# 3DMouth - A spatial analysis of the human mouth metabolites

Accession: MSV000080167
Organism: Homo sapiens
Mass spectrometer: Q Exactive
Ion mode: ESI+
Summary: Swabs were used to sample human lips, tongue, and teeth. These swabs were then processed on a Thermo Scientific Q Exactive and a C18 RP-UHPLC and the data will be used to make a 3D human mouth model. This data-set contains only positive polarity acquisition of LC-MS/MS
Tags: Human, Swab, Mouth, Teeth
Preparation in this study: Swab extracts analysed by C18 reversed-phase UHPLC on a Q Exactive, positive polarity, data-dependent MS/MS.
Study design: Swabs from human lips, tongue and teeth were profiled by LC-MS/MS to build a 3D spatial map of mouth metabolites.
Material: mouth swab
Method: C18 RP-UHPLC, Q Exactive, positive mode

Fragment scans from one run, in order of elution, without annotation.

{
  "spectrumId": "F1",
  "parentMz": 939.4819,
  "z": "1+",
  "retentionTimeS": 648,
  "data": [[103.0758, 999], [226.9550, 439], [158.9644, 230], [90.9771, 195], [329.2423, 152], [147.1036, 121], [89.0610, 84], [362.9311, 77], [926.0888, 76], [184.8906, 46], [363.2064, 44], [924.2124, 44], [430.9199, 42], [465.2240, 37], [407.2327, 31], [926.2675, 29], [907.6699, 27], [95.0170, 27], [115.0766, 25], [133.0890, 24], [87.0452, 24], [275.1495, 24]]
}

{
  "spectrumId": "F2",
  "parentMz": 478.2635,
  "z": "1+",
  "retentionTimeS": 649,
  "data": [[140.0683, 999], [90.9772, 859], [155.0723, 339], [433.2157, 330], [343.2275, 309], [434.2179, 143], [184.8906, 114], [411.1725, 110], [106.9516, 97], [201.2420, 97], [158.9653, 87], [200.2388, 86], [107.9682, 81], [425.3421, 70], [348.8656, 69], [173.0825, 65], [119.9178, 59]]
}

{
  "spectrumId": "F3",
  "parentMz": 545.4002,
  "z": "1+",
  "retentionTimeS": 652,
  "data": [[200.2372, 999], [270.3153, 239], [201.2405, 146], [271.3183, 50], [116.1437, 23]]
}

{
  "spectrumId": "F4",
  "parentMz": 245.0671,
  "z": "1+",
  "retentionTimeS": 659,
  "data": [[114.0916, 999], [226.8934, 909], [208.8829, 476], [124.0871, 453], [245.0708, 445], [155.0702, 301], [235.8956, 286], [181.0432, 234], [111.0444, 218], [83.0497, 209], [159.0485, 200], [157.0858, 199], [158.1176, 193], [198.2214, 190], [118.9678, 167], [190.0486, 167], [182.0411, 162], [225.8970, 150], [155.9745, 144], [116.9735, 139], [230.8899, 132], [236.8812, 132]]
}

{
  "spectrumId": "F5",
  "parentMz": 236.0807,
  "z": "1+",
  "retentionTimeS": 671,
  "data": [[213.9225, 999], [236.0805, 464], [155.0702, 346], [201.9227, 278], [183.9121, 238], [203.9384, 234], [169.9325, 188], [163.0277, 162], [231.9367, 155], [219.9330, 139], [214.0891, 134], [214.9232, 100], [84.9604, 93], [193.1001, 89], [155.9768, 79], [173.0830, 73], [113.9653, 69], [111.0455, 53], [185.9307, 53], [181.0649, 52], [226.8973, 47], [229.0773, 47]]
}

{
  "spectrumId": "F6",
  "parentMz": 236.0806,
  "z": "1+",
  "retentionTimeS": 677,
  "data": [[213.9225, 999], [201.9225, 265], [236.0806, 220], [183.9122, 212], [203.9384, 211], [155.0703, 193], [169.9328, 189], [231.9330, 177], [219.9331, 112], [163.0300, 94], [214.9267, 86], [214.0855, 68], [185.9304, 60], [193.1001, 55], [113.9653, 51], [173.0832, 48], [84.9611, 40], [131.9757, 38], [213.8934, 36], [181.0403, 35], [226.8973, 35], [155.9760, 35]]
}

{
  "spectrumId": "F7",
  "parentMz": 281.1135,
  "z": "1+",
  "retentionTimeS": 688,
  "data": [[219.0763, 999], [237.0868, 415], [231.8994, 404], [193.0972, 307], [89.0602, 295], [107.0719, 264], [259.8943, 241], [236.8822, 233], [208.8866, 219], [253.8811, 207], [175.0502, 188], [241.8831, 172], [226.8976, 145], [220.0834, 125], [147.0574, 98], [113.9652, 87], [215.9051, 77], [254.8901, 46], [213.8913, 37], [238.0927, 35], [193.0626, 34], [197.8932, 29]]
}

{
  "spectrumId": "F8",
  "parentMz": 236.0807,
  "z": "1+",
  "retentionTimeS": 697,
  "data": [[213.9225, 999], [201.9225, 224], [203.9382, 190], [236.0803, 188], [169.9327, 180], [183.9122, 177], [231.9330, 163], [155.0724, 143], [219.9333, 100], [214.9228, 66], [214.0855, 66], [163.0277, 66], [185.9278, 65], [173.0808, 42], [213.8939, 36], [193.1003, 27], [111.0456, 25], [186.9384, 24], [195.9147, 23]]
}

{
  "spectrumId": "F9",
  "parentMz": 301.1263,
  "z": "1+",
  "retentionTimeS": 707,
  "data": [[301.1252, 999], [251.8895, 250], [224.9015, 148], [254.8510, 83], [206.8906, 58], [278.8751, 51], [267.9022, 50], [277.8667, 49], [195.8965, 48], [251.8656, 46], [101.9522, 39], [256.8538, 38], [268.8554, 36], [274.9067, 36], [155.0714, 34], [248.9883, 33], [89.9739, 31]]
}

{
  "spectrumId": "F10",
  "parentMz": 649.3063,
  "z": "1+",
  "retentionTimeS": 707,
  "data": [[155.0723, 999], [217.1102, 309], [173.0833, 233], [83.0500, 69]]
}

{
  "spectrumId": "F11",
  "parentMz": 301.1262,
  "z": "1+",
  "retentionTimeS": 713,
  "data": [[301.1256, 999], [251.8889, 185], [224.9016, 163], [254.8510, 73], [195.8981, 70], [256.8557, 62], [155.0717, 53], [278.8761, 44], [277.8695, 43], [191.8820, 42], [267.9009, 38], [84.9606, 36], [89.1159, 34], [251.8602, 32]]
}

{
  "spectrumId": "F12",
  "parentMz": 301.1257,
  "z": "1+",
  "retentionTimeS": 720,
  "data": [[301.1253, 999], [251.8893, 190], [224.9005, 103], [254.8521, 64], [206.8903, 49], [213.9082, 46], [84.9611, 44], [195.8981, 40], [155.0714, 40], [192.0447, 39], [206.8702, 36], [89.0612, 28]]
}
